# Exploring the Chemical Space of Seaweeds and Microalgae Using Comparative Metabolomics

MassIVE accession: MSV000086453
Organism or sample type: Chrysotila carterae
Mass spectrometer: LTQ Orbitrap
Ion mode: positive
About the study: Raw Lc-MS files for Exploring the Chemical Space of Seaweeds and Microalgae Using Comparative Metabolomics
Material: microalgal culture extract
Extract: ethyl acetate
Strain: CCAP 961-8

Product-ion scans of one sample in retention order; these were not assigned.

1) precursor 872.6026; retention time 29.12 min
peak | mass/charge | Relative intensity
1 | 258.718 | 239
2 | 284.066 | 1000
3 | 382.246 | 271
4 | 389.430 | 644
5 | 391.282 | 301
6 | 427.960 | 276
7 | 472.423 | 304
8 | 537.496 | 247
9 | 537.509 | 245
10 | 573.668 | 280
11 | 583.050 | 316
12 | 588.490 | 261
13 | 594.984 | 229
14 | 608.447 | 243
15 | 617.046 | 333
16 | 646.050 | 500
17 | 726.428 | 264
18 | 806.697 | 421

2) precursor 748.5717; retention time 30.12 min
peak | mass/charge | Relative intensity
1 | 204.953 | 54
2 | 205.037 | 277
3 | 205.123 | 86
4 | 258.754 | 47
5 | 274.225 | 52
6 | 284.066 | 168
7 | 296.913 | 44
8 | 302.330 | 56
9 | 359.397 | 46
10 | 389.380 | 55
11 | 389.423 | 81
12 | 418.450 | 79
13 | 448.664 | 64
14 | 472.392 | 60
15 | 552.769 | 45
16 | 646.073 | 101
17 | 686.898 | 49
18 | 748.569 | 1000

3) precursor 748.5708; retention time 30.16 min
peak | mass/charge | Relative intensity
1 | 204.948 | 238
2 | 205.020 | 225
3 | 205.033 | 1000
4 | 205.043 | 209
5 | 284.066 | 594
6 | 302.315 | 210
7 | 389.348 | 168
8 | 389.406 | 375
9 | 418.423 | 217
10 | 447.544 | 184
11 | 472.367 | 203
12 | 474.430 | 178
13 | 535.964 | 163
14 | 537.449 | 207
15 | 568.501 | 195
16 | 646.073 | 344
17 | 675.509 | 163
18 | 737.879 | 164

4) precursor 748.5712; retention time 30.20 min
peak | mass/charge | Relative intensity
1 | 204.947 | 303
2 | 205.033 | 1000
3 | 205.119 | 183
4 | 258.724 | 249
5 | 258.750 | 200
6 | 284.067 | 471
7 | 329.662 | 185
8 | 389.360 | 200
9 | 389.421 | 413
10 | 391.284 | 614
11 | 472.390 | 204
12 | 534.605 | 176
13 | 609.232 | 192
14 | 675.223 | 174
15 | 681.215 | 183
16 | 715.571 | 186
17 | 727.834 | 207
18 | 743.688 | 178

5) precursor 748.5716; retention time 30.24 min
peak | mass/charge | Relative intensity
1 | 205.026 | 52
2 | 205.035 | 162
3 | 205.047 | 32
4 | 249.854 | 30
5 | 274.911 | 31
6 | 284.067 | 102
7 | 389.338 | 35
8 | 389.436 | 51
9 | 391.284 | 251
10 | 418.445 | 42
11 | 448.705 | 34
12 | 450.360 | 32
13 | 472.384 | 35
14 | 573.743 | 36
15 | 646.135 | 55
16 | 715.569 | 30
17 | 726.549 | 35
18 | 748.572 | 1000

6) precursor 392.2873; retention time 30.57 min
peak | mass/charge | Relative intensity
1 | 118.096 | 173
2 | 125.849 | 160
3 | 149.024 | 520
4 | 150.027 | 220
5 | 205.029 | 509
6 | 205.038 | 1000
7 | 205.046 | 418
8 | 250.717 | 156
9 | 279.159 | 286
10 | 281.724 | 166
11 | 284.067 | 509
12 | 293.271 | 149
13 | 302.329 | 203
14 | 334.988 | 190
15 | 370.725 | 143
16 | 389.315 | 170
17 | 389.401 | 276
18 | 389.477 | 218

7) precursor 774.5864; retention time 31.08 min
peak | mass/charge | Relative intensity
1 | 205.035 | 1000
2 | 249.861 | 151
3 | 284.066 | 491
4 | 286.259 | 149
5 | 303.844 | 175
6 | 328.063 | 170
7 | 364.767 | 149
8 | 373.245 | 212
9 | 389.419 | 456
10 | 389.463 | 231
11 | 466.782 | 161
12 | 470.959 | 151
13 | 472.386 | 221
14 | 523.950 | 160
15 | 537.472 | 172
16 | 616.994 | 171
17 | 641.277 | 148
18 | 645.971 | 293

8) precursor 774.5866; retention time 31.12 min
peak | mass/charge | Relative intensity
1 | 205.033 | 1000
2 | 205.044 | 222
3 | 228.267 | 177
4 | 258.722 | 206
5 | 278.313 | 156
6 | 284.066 | 699
7 | 295.794 | 172
8 | 334.986 | 170
9 | 373.242 | 308
10 | 389.418 | 494
11 | 411.277 | 181
12 | 418.220 | 160
13 | 448.170 | 196
14 | 483.426 | 163
15 | 581.329 | 171
16 | 617.000 | 254
17 | 645.981 | 311
18 | 729.325 | 178

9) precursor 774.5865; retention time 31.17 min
peak | mass/charge | Relative intensity
1 | 205.024 | 68
2 | 205.034 | 198
3 | 205.119 | 42
4 | 258.756 | 45
5 | 260.746 | 38
6 | 284.066 | 100
7 | 362.244 | 33
8 | 373.259 | 43
9 | 389.351 | 42
10 | 389.419 | 84
11 | 391.288 | 35
12 | 418.464 | 44
13 | 467.525 | 33
14 | 645.982 | 77
15 | 672.407 | 31
16 | 673.314 | 31
17 | 725.931 | 45
18 | 774.585 | 1000

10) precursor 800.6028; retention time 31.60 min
peak | mass/charge | Relative intensity
1 | 249.867 | 326
2 | 258.805 | 390
3 | 284.067 | 1000
4 | 302.346 | 319
5 | 316.717 | 338
6 | 335.011 | 406
7 | 369.922 | 306
8 | 388.868 | 315
9 | 389.415 | 703
10 | 416.236 | 288
11 | 418.471 | 353
12 | 472.412 | 423
13 | 537.496 | 305
14 | 595.938 | 333
15 | 645.969 | 614
16 | 704.179 | 271
17 | 719.579 | 282
18 | 726.734 | 343

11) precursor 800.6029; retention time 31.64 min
peak | mass/charge | Relative intensity
1 | 211.948 | 301
2 | 249.864 | 388
3 | 258.712 | 417
4 | 274.228 | 372
5 | 284.066 | 1000
6 | 302.335 | 497
7 | 389.411 | 645
8 | 457.765 | 286
9 | 469.366 | 292
10 | 472.401 | 431
11 | 537.483 | 365
12 | 553.488 | 302
13 | 640.106 | 304
14 | 645.988 | 499
15 | 683.524 | 317
16 | 698.970 | 300
17 | 719.732 | 305
18 | 789.938 | 286

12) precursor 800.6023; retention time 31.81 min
peak | mass/charge | Relative intensity
1 | 216.871 | 47
2 | 266.197 | 50
3 | 284.066 | 145
4 | 302.333 | 47
5 | 328.247 | 45
6 | 345.141 | 46
7 | 389.397 | 116
8 | 398.408 | 46
9 | 418.461 | 53
10 | 472.398 | 92
11 | 531.089 | 47
12 | 533.737 | 49
13 | 612.012 | 51
14 | 646.023 | 91
15 | 698.540 | 45
16 | 718.244 | 49
17 | 788.982 | 59
18 | 800.601 | 1000

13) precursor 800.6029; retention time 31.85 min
peak | mass/charge | Relative intensity
1 | 249.874 | 96
2 | 274.236 | 73
3 | 284.066 | 232
4 | 285.184 | 58
5 | 335.010 | 70
6 | 364.352 | 59
7 | 389.372 | 109
8 | 389.437 | 106
9 | 418.472 | 91
10 | 456.758 | 70
11 | 472.421 | 81
12 | 581.287 | 56
13 | 646.011 | 110
14 | 687.644 | 78
15 | 732.221 | 57
16 | 758.176 | 63
17 | 773.605 | 72
18 | 800.601 | 1000

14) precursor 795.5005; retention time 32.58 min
peak | mass/charge | Relative intensity
1 | 205.031 | 77
2 | 205.041 | 333
3 | 205.058 | 86
4 | 249.887 | 67
5 | 284.067 | 193
6 | 302.363 | 64
7 | 346.176 | 63
8 | 389.403 | 74
9 | 389.427 | 72
10 | 472.440 | 105
11 | 519.292 | 100
12 | 537.534 | 97
13 | 601.014 | 60
14 | 622.710 | 61
15 | 646.009 | 96
16 | 687.488 | 60
17 | 727.291 | 89
18 | 795.499 | 1000

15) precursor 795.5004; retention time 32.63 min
peak | mass/charge | Relative intensity
1 | 205.041 | 135
2 | 249.889 | 28
3 | 273.251 | 23
4 | 274.253 | 23
5 | 284.067 | 83
6 | 302.365 | 28
7 | 335.030 | 30
8 | 389.408 | 65
9 | 418.495 | 26
10 | 454.670 | 24
11 | 472.448 | 33
12 | 517.278 | 40
13 | 519.291 | 105
14 | 646.003 | 44
15 | 715.657 | 26
16 | 758.122 | 25
17 | 762.000 | 23
18 | 795.499 | 1000

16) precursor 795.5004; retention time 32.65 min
peak | mass/charge | Relative intensity
1 | 205.032 | 239
2 | 205.041 | 1000
3 | 214.965 | 144
4 | 249.922 | 150
5 | 252.893 | 144
6 | 284.066 | 595
7 | 292.739 | 164
8 | 370.057 | 156
9 | 389.415 | 384
10 | 418.492 | 230
11 | 511.895 | 160
12 | 520.294 | 297
13 | 527.148 | 146
14 | 583.805 | 144
15 | 617.051 | 190
16 | 646.022 | 389
17 | 700.647 | 158
18 | 786.422 | 149

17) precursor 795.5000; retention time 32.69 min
peak | mass/charge | Relative intensity
1 | 205.040 | 1000
2 | 205.126 | 262
3 | 282.220 | 160
4 | 284.067 | 517
5 | 302.345 | 169
6 | 373.265 | 150
7 | 389.410 | 257
8 | 389.432 | 146
9 | 472.414 | 332
10 | 491.340 | 144
11 | 503.410 | 159
12 | 519.292 | 275
13 | 520.295 | 237
14 | 537.498 | 190
15 | 551.446 | 149
16 | 598.360 | 143
17 | 645.998 | 212
18 | 715.613 | 171

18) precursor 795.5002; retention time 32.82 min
peak | mass/charge | Relative intensity
1 | 205.031 | 28
2 | 205.041 | 111
3 | 252.262 | 21
4 | 256.959 | 21
5 | 258.727 | 21
6 | 284.067 | 60
7 | 335.014 | 25
8 | 373.279 | 21
9 | 389.368 | 22
10 | 389.396 | 32
11 | 418.478 | 25
12 | 472.424 | 25
13 | 517.276 | 105
14 | 519.291 | 89
15 | 645.976 | 39
16 | 697.418 | 23
17 | 715.621 | 23
18 | 795.499 | 1000

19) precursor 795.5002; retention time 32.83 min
peak | mass/charge | Relative intensity
1 | 205.043 | 1000
2 | 205.061 | 176
3 | 274.241 | 177
4 | 284.067 | 586
5 | 354.072 | 169
6 | 389.378 | 240
7 | 389.403 | 208
8 | 389.435 | 305
9 | 472.424 | 350
10 | 480.936 | 171
11 | 504.970 | 179
12 | 507.897 | 184
13 | 518.277 | 255
14 | 520.295 | 170
15 | 571.544 | 160
16 | 582.795 | 225
17 | 645.965 | 363
18 | 718.927 | 166

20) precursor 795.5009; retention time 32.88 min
peak | mass/charge | Relative intensity
1 | 205.019 | 231
2 | 205.040 | 1000
3 | 205.052 | 173
4 | 205.125 | 215
5 | 249.873 | 172
6 | 274.237 | 162
7 | 284.066 | 545
8 | 335.010 | 181
9 | 373.269 | 190
10 | 389.426 | 416
11 | 389.481 | 181
12 | 462.783 | 160
13 | 472.415 | 172
14 | 537.505 | 198
15 | 581.596 | 200
16 | 645.943 | 301
17 | 652.785 | 157
18 | 715.612 | 235

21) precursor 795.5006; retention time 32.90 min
peak | mass/charge | Relative intensity
1 | 205.034 | 64
2 | 205.043 | 215
3 | 205.055 | 46
4 | 249.866 | 40
5 | 284.067 | 124
6 | 291.273 | 45
7 | 302.337 | 37
8 | 334.997 | 36
9 | 373.255 | 47
10 | 389.410 | 58
11 | 389.447 | 68
12 | 418.457 | 54
13 | 476.450 | 38
14 | 485.511 | 35
15 | 517.277 | 50
16 | 519.291 | 80
17 | 645.992 | 84
18 | 795.499 | 1000

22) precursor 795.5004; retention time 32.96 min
peak | mass/charge | Relative intensity
1 | 205.004 | 190
2 | 205.044 | 1000
3 | 205.056 | 193
4 | 249.870 | 190
5 | 284.066 | 619
6 | 335.008 | 175
7 | 373.265 | 231
8 | 389.443 | 500
9 | 465.855 | 179
10 | 472.415 | 207
11 | 484.341 | 183
12 | 515.964 | 182
13 | 519.289 | 220
14 | 537.502 | 217
15 | 617.030 | 200
16 | 645.995 | 369
17 | 697.723 | 188
18 | 715.610 | 220

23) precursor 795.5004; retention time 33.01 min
peak | mass/charge | Relative intensity
1 | 205.021 | 192
2 | 205.042 | 1000
3 | 205.061 | 288
4 | 205.128 | 234
5 | 258.731 | 193
6 | 284.066 | 591
7 | 291.892 | 177
8 | 373.278 | 221
9 | 389.407 | 252
10 | 389.432 | 361
11 | 418.484 | 211
12 | 472.430 | 233
13 | 570.618 | 172
14 | 623.060 | 180
15 | 645.987 | 306
16 | 674.938 | 187
17 | 727.302 | 226
18 | 777.410 | 188

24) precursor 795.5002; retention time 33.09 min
peak | mass/charge | Relative intensity
1 | 205.024 | 237
2 | 205.042 | 1000
3 | 205.061 | 346
4 | 284.066 | 635
5 | 335.031 | 244
6 | 347.679 | 203
7 | 373.291 | 235
8 | 374.194 | 229
9 | 389.428 | 433
10 | 389.457 | 210
11 | 418.500 | 210
12 | 423.454 | 192
13 | 433.216 | 232
14 | 472.448 | 199
15 | 512.763 | 198
16 | 537.539 | 192
17 | 645.997 | 337
18 | 727.271 | 232

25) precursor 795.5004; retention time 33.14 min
peak | mass/charge | Relative intensity
1 | 205.031 | 209
2 | 205.044 | 1000
3 | 205.069 | 171
4 | 249.877 | 186
5 | 272.856 | 154
6 | 284.067 | 538
7 | 327.261 | 147
8 | 389.412 | 231
9 | 389.434 | 268
10 | 418.477 | 212
11 | 433.144 | 146
12 | 436.789 | 174
13 | 472.428 | 216
14 | 565.707 | 157
15 | 595.476 | 155
16 | 645.998 | 222
17 | 685.613 | 160
18 | 727.367 | 171

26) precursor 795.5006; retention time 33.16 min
peak | mass/charge | Relative intensity
1 | 205.042 | 214
2 | 284.066 | 135
3 | 351.422 | 40
4 | 373.259 | 40
5 | 389.417 | 40
6 | 389.450 | 55
7 | 414.286 | 38
8 | 418.463 | 53
9 | 472.400 | 59
10 | 517.276 | 75
11 | 519.292 | 41
12 | 527.702 | 41
13 | 603.850 | 46
14 | 646.011 | 76
15 | 671.839 | 40
16 | 727.556 | 55
17 | 780.938 | 46
18 | 795.499 | 1000

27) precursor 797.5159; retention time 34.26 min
peak | mass/charge | Relative intensity
1 | 205.031 | 136
2 | 205.039 | 341
3 | 205.048 | 111
4 | 274.237 | 70
5 | 284.067 | 215
6 | 319.719 | 65
7 | 329.737 | 63
8 | 373.266 | 61
9 | 389.378 | 101
10 | 389.454 | 98
11 | 418.472 | 102
12 | 479.379 | 62
13 | 519.293 | 130
14 | 537.510 | 66
15 | 546.782 | 66
16 | 646.067 | 122
17 | 734.907 | 71
18 | 797.516 | 1000

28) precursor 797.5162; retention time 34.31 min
peak | mass/charge | Relative intensity
1 | 205.029 | 88
2 | 205.038 | 271
3 | 205.055 | 48
4 | 205.124 | 54
5 | 228.010 | 46
6 | 284.066 | 142
7 | 303.195 | 42
8 | 373.283 | 62
9 | 380.399 | 41
10 | 389.413 | 59
11 | 389.437 | 101
12 | 418.489 | 79
13 | 472.434 | 73
14 | 519.291 | 86
15 | 537.523 | 50
16 | 646.031 | 110
17 | 744.088 | 42
18 | 797.516 | 1000

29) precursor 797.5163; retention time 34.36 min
peak | mass/charge | Relative intensity
1 | 205.030 | 98
2 | 205.039 | 407
3 | 205.057 | 84
4 | 249.864 | 57
5 | 284.066 | 175
6 | 303.025 | 60
7 | 306.208 | 63
8 | 320.172 | 69
9 | 389.424 | 152
10 | 475.493 | 59
11 | 519.289 | 133
12 | 558.461 | 62
13 | 578.807 | 59
14 | 616.988 | 64
15 | 646.050 | 122
16 | 726.711 | 69
17 | 778.635 | 64
18 | 797.515 | 1000

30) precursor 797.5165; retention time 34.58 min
peak | mass/charge | Relative intensity
1 | 205.037 | 357
2 | 284.067 | 211
3 | 335.011 | 76
4 | 373.874 | 60
5 | 389.378 | 83
6 | 389.413 | 171
7 | 398.281 | 66
8 | 418.468 | 83
9 | 472.405 | 75
10 | 558.198 | 62
11 | 617.024 | 63
12 | 646.111 | 144
13 | 666.087 | 63
14 | 725.781 | 60
15 | 753.353 | 62
16 | 788.622 | 65
17 | 789.052 | 71
18 | 797.515 | 1000

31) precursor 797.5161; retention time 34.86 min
peak | mass/charge | Relative intensity
1 | 205.037 | 1000
2 | 205.122 | 202
3 | 249.895 | 225
4 | 259.797 | 178
5 | 284.066 | 536
6 | 338.071 | 185
7 | 373.296 | 217
8 | 389.389 | 427
9 | 418.505 | 223
10 | 445.455 | 178
11 | 472.456 | 249
12 | 498.582 | 170
13 | 505.242 | 179
14 | 515.868 | 163
15 | 518.281 | 187
16 | 537.554 | 217
17 | 637.448 | 176
18 | 646.002 | 310

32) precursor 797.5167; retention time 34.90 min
peak | mass/charge | Relative intensity
1 | 205.026 | 46
2 | 205.039 | 240
3 | 205.054 | 45
4 | 205.125 | 51
5 | 246.877 | 35
6 | 274.261 | 53
7 | 284.066 | 101
8 | 350.775 | 36
9 | 380.122 | 44
10 | 389.408 | 79
11 | 472.456 | 65
12 | 490.677 | 35
13 | 517.279 | 63
14 | 537.550 | 61
15 | 617.078 | 47
16 | 627.646 | 35
17 | 646.032 | 61
18 | 797.516 | 1000

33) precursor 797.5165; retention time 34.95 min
peak | mass/charge | Relative intensity
1 | 205.027 | 117
2 | 205.036 | 335
3 | 205.122 | 85
4 | 249.887 | 82
5 | 274.251 | 82
6 | 284.068 | 190
7 | 335.026 | 88
8 | 373.288 | 79
9 | 389.376 | 116
10 | 389.404 | 99
11 | 389.436 | 95
12 | 396.197 | 71
13 | 418.497 | 88
14 | 472.441 | 117
15 | 537.529 | 78
16 | 599.991 | 69
17 | 646.023 | 128
18 | 797.516 | 1000

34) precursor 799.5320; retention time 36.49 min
peak | mass/charge | Relative intensity
1 | 244.146 | 77
2 | 258.711 | 80
3 | 274.247 | 73
4 | 284.066 | 213
5 | 329.699 | 75
6 | 373.279 | 67
7 | 389.421 | 113
8 | 389.441 | 115
9 | 418.490 | 73
10 | 448.761 | 80
11 | 501.768 | 68
12 | 504.735 | 68
13 | 616.017 | 72
14 | 630.001 | 69
15 | 646.213 | 156
16 | 728.544 | 69
17 | 788.974 | 72
18 | 799.530 | 1000

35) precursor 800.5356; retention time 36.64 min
peak | mass/charge | Relative intensity
1 | 234.011 | 46
2 | 274.262 | 76
3 | 284.066 | 150
4 | 284.166 | 49
5 | 302.374 | 53
6 | 373.303 | 68
7 | 389.377 | 98
8 | 389.427 | 59
9 | 429.336 | 47
10 | 431.769 | 50
11 | 447.835 | 49
12 | 448.725 | 60
13 | 451.883 | 46
14 | 537.554 | 96
15 | 542.727 | 48
16 | 646.168 | 110
17 | 728.361 | 57
18 | 800.535 | 1000

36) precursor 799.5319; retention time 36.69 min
peak | mass/charge | Relative intensity
1 | 258.735 | 328
2 | 284.067 | 1000
3 | 288.883 | 280
4 | 302.363 | 584
5 | 329.673 | 277
6 | 370.434 | 302
7 | 373.286 | 365
8 | 389.418 | 694
9 | 389.439 | 385
10 | 418.494 | 541
11 | 470.081 | 276
12 | 471.801 | 288
13 | 581.235 | 301
14 | 617.935 | 311
15 | 622.356 | 278
16 | 646.156 | 441
17 | 698.527 | 310
18 | 728.456 | 290

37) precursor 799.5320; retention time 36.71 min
peak | mass/charge | Relative intensity
1 | 249.899 | 41
2 | 274.264 | 41
3 | 284.066 | 105
4 | 323.848 | 38
5 | 330.172 | 42
6 | 373.305 | 43
7 | 389.403 | 101
8 | 394.293 | 36
9 | 418.510 | 55
10 | 472.462 | 54
11 | 521.305 | 62
12 | 537.562 | 60
13 | 580.515 | 35
14 | 622.922 | 39
15 | 632.985 | 36
16 | 646.142 | 68
17 | 657.422 | 34
18 | 799.530 | 1000

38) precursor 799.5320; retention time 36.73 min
peak | mass/charge | Relative intensity
1 | 227.974 | 293
2 | 249.903 | 271
3 | 274.269 | 335
4 | 284.067 | 1000
5 | 346.989 | 243
6 | 362.094 | 250
7 | 363.356 | 265
8 | 367.062 | 291
9 | 373.309 | 309
10 | 376.036 | 280
11 | 389.362 | 359
12 | 389.405 | 637
13 | 452.155 | 229
14 | 470.311 | 294
15 | 472.471 | 444
16 | 537.565 | 399
17 | 646.128 | 525
18 | 740.232 | 274

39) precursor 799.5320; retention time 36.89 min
peak | mass/charge | Relative intensity
1 | 220.173 | 81
2 | 258.709 | 69
3 | 274.235 | 76
4 | 284.066 | 199
5 | 298.165 | 76
6 | 302.348 | 94
7 | 351.082 | 69
8 | 384.432 | 71
9 | 389.420 | 169
10 | 411.182 | 68
11 | 418.474 | 81
12 | 431.838 | 69
13 | 448.684 | 77
14 | 472.415 | 87
15 | 582.367 | 70
16 | 646.093 | 129
17 | 723.595 | 67
18 | 799.530 | 1000

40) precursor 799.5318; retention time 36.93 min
peak | mass/charge | Relative intensity
1 | 252.137 | 38
2 | 284.066 | 142
3 | 287.188 | 41
4 | 297.752 | 46
5 | 332.783 | 40
6 | 335.037 | 57
7 | 373.000 | 38
8 | 373.300 | 57
9 | 374.960 | 39
10 | 389.421 | 103
11 | 406.333 | 40
12 | 439.312 | 49
13 | 472.458 | 61
14 | 521.302 | 61
15 | 617.086 | 48
16 | 646.073 | 107
17 | 649.122 | 41
18 | 799.530 | 1000

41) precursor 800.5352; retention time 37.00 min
peak | mass/charge | Relative intensity
1 | 284.066 | 197
2 | 302.342 | 87
3 | 329.694 | 58
4 | 373.262 | 62
5 | 389.416 | 89
6 | 389.439 | 61
7 | 395.806 | 55
8 | 418.466 | 103
9 | 472.414 | 62
10 | 509.371 | 55
11 | 527.114 | 54
12 | 539.967 | 57
13 | 600.787 | 54
14 | 646.030 | 106
15 | 655.576 | 59
16 | 715.598 | 66
17 | 786.295 | 60
18 | 800.535 | 1000

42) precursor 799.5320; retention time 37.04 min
peak | mass/charge | Relative intensity
1 | 284.066 | 1000
2 | 389.418 | 849
3 | 413.955 | 333
4 | 421.453 | 450
5 | 426.352 | 341
6 | 448.652 | 367
7 | 472.456 | 411
8 | 513.247 | 326
9 | 540.755 | 367
10 | 550.161 | 339
11 | 624.651 | 331
12 | 646.061 | 701
13 | 658.826 | 315
14 | 675.114 | 309
15 | 703.843 | 313
16 | 713.615 | 335
17 | 722.919 | 344
18 | 731.291 | 331

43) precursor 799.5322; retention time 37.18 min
peak | mass/charge | Relative intensity
1 | 274.055 | 62
2 | 274.228 | 68
3 | 274.281 | 61
4 | 284.066 | 204
5 | 320.652 | 65
6 | 334.998 | 81
7 | 389.399 | 104
8 | 389.421 | 157
9 | 418.457 | 85
10 | 448.659 | 74
11 | 519.294 | 88
12 | 521.309 | 67
13 | 537.482 | 76
14 | 646.069 | 126
15 | 715.585 | 97
16 | 727.989 | 66
17 | 760.193 | 63
18 | 799.530 | 1000

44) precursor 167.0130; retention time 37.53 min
peak | mass/charge | Relative intensity
1 | 53.007 | 31
2 | 55.073 | 29
3 | 59.914 | 31
4 | 60.066 | 31
5 | 66.916 | 30
6 | 84.960 | 999
7 | 91.935 | 36
8 | 102.880 | 33
9 | 125.842 | 41
10 | 125.986 | 1000
11 | 128.044 | 29
12 | 141.170 | 33
13 | 143.997 | 395
14 | 145.870 | 31
15 | 146.971 | 35
16 | 148.948 | 34
17 | 161.042 | 31
18 | 167.013 | 94

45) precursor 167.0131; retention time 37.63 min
peak | mass/charge | Relative intensity
1 | 64.041 | 40
2 | 68.996 | 40
3 | 69.017 | 49
4 | 71.984 | 40
5 | 84.960 | 961
6 | 93.961 | 37
7 | 102.011 | 39
8 | 122.924 | 39
9 | 123.115 | 41
10 | 125.986 | 1000
11 | 143.997 | 350
12 | 146.059 | 45
13 | 153.054 | 43
14 | 164.908 | 44

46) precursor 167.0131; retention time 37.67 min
peak | mass/charge | Relative intensity
1 | 51.940 | 50
2 | 61.968 | 74
3 | 67.895 | 54
4 | 82.019 | 64
5 | 82.085 | 62
6 | 84.960 | 925
7 | 88.968 | 52
8 | 124.923 | 53
9 | 125.986 | 1000
10 | 143.997 | 405
11 | 162.837 | 67

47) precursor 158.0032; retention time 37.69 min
peak | mass/charge | Relative intensity
1 | 78.997 | 95
2 | 88.901 | 36
3 | 91.920 | 36
4 | 97.008 | 108
5 | 106.992 | 273
6 | 111.077 | 40
7 | 112.059 | 33
8 | 113.017 | 36
9 | 125.002 | 164
10 | 125.844 | 48
11 | 130.008 | 44
12 | 158.003 | 1000

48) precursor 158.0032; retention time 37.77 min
peak | mass/charge | Relative intensity
1 | 56.998 | 25
2 | 69.972 | 28
3 | 72.918 | 26
4 | 78.997 | 106
5 | 82.017 | 27
6 | 84.986 | 24
7 | 90.897 | 27
8 | 97.008 | 124
9 | 106.992 | 312
10 | 125.003 | 167
11 | 130.008 | 56
12 | 158.003 | 1000

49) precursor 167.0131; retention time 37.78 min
peak | mass/charge | Relative intensity
1 | 52.045 | 55
2 | 73.098 | 71
3 | 79.093 | 57
4 | 84.960 | 895
5 | 88.048 | 67
6 | 101.967 | 65
7 | 118.102 | 59
8 | 125.844 | 101
9 | 125.986 | 1000
10 | 143.997 | 333
11 | 152.912 | 65

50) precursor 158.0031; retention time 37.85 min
peak | mass/charge | Relative intensity
1 | 52.962 | 17
2 | 64.972 | 23
3 | 78.997 | 70
4 | 86.942 | 24
5 | 91.993 | 23
6 | 97.008 | 119
7 | 97.066 | 20
8 | 106.992 | 235
9 | 125.003 | 150
10 | 125.860 | 20
11 | 129.829 | 24
12 | 130.008 | 55
13 | 143.819 | 27
14 | 149.182 | 23
15 | 158.003 | 1000

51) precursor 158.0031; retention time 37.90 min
peak | mass/charge | Relative intensity
1 | 78.997 | 65
2 | 84.023 | 19
3 | 93.894 | 21
4 | 95.881 | 22
5 | 97.008 | 163
6 | 105.973 | 21
7 | 106.992 | 265
8 | 113.000 | 20
9 | 120.024 | 30
10 | 122.938 | 20
11 | 125.003 | 189
12 | 125.844 | 21
13 | 130.008 | 73
14 | 148.019 | 30
15 | 158.003 | 1000

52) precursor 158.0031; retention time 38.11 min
peak | mass/charge | Relative intensity
1 | 56.917 | 23
2 | 78.997 | 77
3 | 97.008 | 123
4 | 106.992 | 252
5 | 120.023 | 23
6 | 121.117 | 23
7 | 125.003 | 172
8 | 130.008 | 70
9 | 142.095 | 21
10 | 147.908 | 36
11 | 148.018 | 38
12 | 158.003 | 1000

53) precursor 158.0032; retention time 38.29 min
peak | mass/charge | Relative intensity
1 | 60.987 | 27
2 | 76.914 | 27
3 | 78.997 | 78
4 | 88.029 | 25
5 | 97.008 | 130
6 | 105.922 | 28
7 | 106.992 | 358
8 | 112.859 | 25
9 | 114.981 | 30
10 | 120.024 | 42
11 | 125.003 | 148
12 | 125.844 | 36
13 | 130.008 | 58
14 | 134.947 | 30
15 | 145.917 | 25
16 | 146.061 | 27
17 | 146.826 | 27
18 | 158.003 | 1000

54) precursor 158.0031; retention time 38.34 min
peak | mass/charge | Relative intensity
1 | 55.056 | 30
2 | 64.057 | 31
3 | 78.997 | 81
4 | 97.008 | 137
5 | 106.992 | 257
6 | 111.132 | 26
7 | 125.003 | 142
8 | 125.854 | 34
9 | 126.073 | 31
10 | 130.008 | 39
11 | 146.896 | 28
12 | 152.158 | 27
13 | 158.003 | 1000

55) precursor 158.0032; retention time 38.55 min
peak | mass/charge | Relative intensity
1 | 56.994 | 28
2 | 67.957 | 31
3 | 78.997 | 54
4 | 97.008 | 126
5 | 101.040 | 33
6 | 106.992 | 293
7 | 112.938 | 30
8 | 125.003 | 136
9 | 125.843 | 32
10 | 130.008 | 53
11 | 148.165 | 34
12 | 155.083 | 31
13 | 158.003 | 1000

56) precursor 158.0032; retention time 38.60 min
peak | mass/charge | Relative intensity
1 | 78.997 | 81
2 | 97.008 | 144
3 | 106.079 | 29
4 | 106.992 | 274
5 | 125.003 | 127
6 | 130.008 | 66
7 | 150.916 | 26
8 | 158.003 | 1000

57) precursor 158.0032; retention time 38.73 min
peak | mass/charge | Relative intensity
1 | 73.051 | 31
2 | 74.921 | 36
3 | 78.997 | 83
4 | 81.951 | 28
5 | 95.927 | 32
6 | 97.008 | 144
7 | 106.992 | 260
8 | 120.023 | 30
9 | 125.003 | 175
10 | 130.008 | 54
11 | 148.051 | 34
12 | 158.003 | 1000

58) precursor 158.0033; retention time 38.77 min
peak | mass/charge | Relative intensity
1 | 50.954 | 30
2 | 76.967 | 31
3 | 78.997 | 80
4 | 96.130 | 31
5 | 97.008 | 132
6 | 97.135 | 33
7 | 106.992 | 315
8 | 108.979 | 29
9 | 125.003 | 225
10 | 149.069 | 31
11 | 149.156 | 36
12 | 158.003 | 1000

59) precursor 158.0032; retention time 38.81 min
peak | mass/charge | Relative intensity
1 | 78.997 | 100
2 | 80.974 | 32
3 | 87.102 | 27
4 | 87.891 | 31
5 | 97.008 | 144
6 | 106.992 | 298
7 | 111.060 | 33
8 | 117.113 | 35
9 | 118.850 | 43
10 | 119.139 | 33
11 | 125.002 | 176
12 | 130.008 | 60
13 | 158.003 | 1000

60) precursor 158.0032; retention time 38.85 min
peak | mass/charge | Relative intensity
1 | 53.934 | 32
2 | 68.879 | 36
3 | 74.949 | 31
4 | 78.997 | 102
5 | 79.003 | 32
6 | 88.933 | 42
7 | 95.990 | 33
8 | 97.008 | 144
9 | 97.881 | 36
10 | 106.992 | 248
11 | 125.003 | 168
12 | 130.008 | 56
13 | 145.027 | 38
14 | 150.156 | 38
15 | 158.003 | 1000
